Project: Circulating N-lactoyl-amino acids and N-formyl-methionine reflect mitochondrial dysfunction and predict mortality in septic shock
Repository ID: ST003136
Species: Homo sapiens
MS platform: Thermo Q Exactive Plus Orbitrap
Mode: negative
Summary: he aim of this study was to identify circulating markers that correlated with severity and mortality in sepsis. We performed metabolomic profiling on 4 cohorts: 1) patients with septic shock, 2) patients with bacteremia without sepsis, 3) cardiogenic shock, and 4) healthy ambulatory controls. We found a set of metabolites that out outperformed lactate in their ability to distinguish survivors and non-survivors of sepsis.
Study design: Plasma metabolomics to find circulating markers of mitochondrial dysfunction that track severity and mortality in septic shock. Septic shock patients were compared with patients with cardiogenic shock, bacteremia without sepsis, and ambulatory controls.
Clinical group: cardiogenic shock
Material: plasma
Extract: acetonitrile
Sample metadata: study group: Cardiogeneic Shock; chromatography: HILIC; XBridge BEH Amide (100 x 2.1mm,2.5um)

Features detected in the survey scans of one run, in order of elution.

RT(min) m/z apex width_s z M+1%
7.75 112.015 3.6e4 278 - -
7.77 262.955 1.5e5 73 - -
7.77 387.027 5.2e4 64 - -
7.79 116.973 1.3e5 67 - -
7.79 118.970 4.8e4 59 - -
7.79 101.981 3.2e4 60 - -
7.79 134.895 2.7e4 60 - -
7.86 345.016 1.0e5 64 - -
7.86 302.948 6.4e4 68 - -
7.86 143.992 4.2e4 60 - -
7.86 427.019 3.2e4 57 - -
7.90 305.023 1.2e5 72 - -
7.90 278.987 3.8e4 74 - -
7.93 364.961 5.1e4 42 - -
7.95 380.935 3.2e4 41 - -
7.95 201.027 3.1e4 109 - -
8.03 187.120 1.0e5 15 - -
8.08 231.063 4.4e4 14 - -
8.08 217.030 3.3e4 67 - -
8.10 255.108 5.0e5 17 1 10
8.10 337.111 1.2e5 14 - -
8.10 277.090 1.1e5 18 - -
8.10 293.064 8.8e4 16 - -
8.10 213.086 6.1e4 39 - -
8.10 359.093 4.1e4 15 - -
8.10 258.082 2.6e4 16 - -
8.12 136.033 5.4e5 27 - -
8.12 195.086 1.6e5 18 1 7
8.12 369.198 8.3e4 11 - -
8.12 271.082 6.1e4 16 - -
8.12 305.048 6.0e4 39 - -
8.12 419.114 5.1e4 15 - -
8.12 375.067 4.5e4 15 - -
8.12 156.078 4.2e4 14 - -
8.12 178.060 3.5e4 14 - -
8.14 189.125 3.5e4 13 - -
8.14 256.961 2.7e4 78 - -
8.16 174.102 3.8e4 16 - -
8.16 331.182 3.4e4 15 - -
8.16 398.124 2.7e4 28 - -
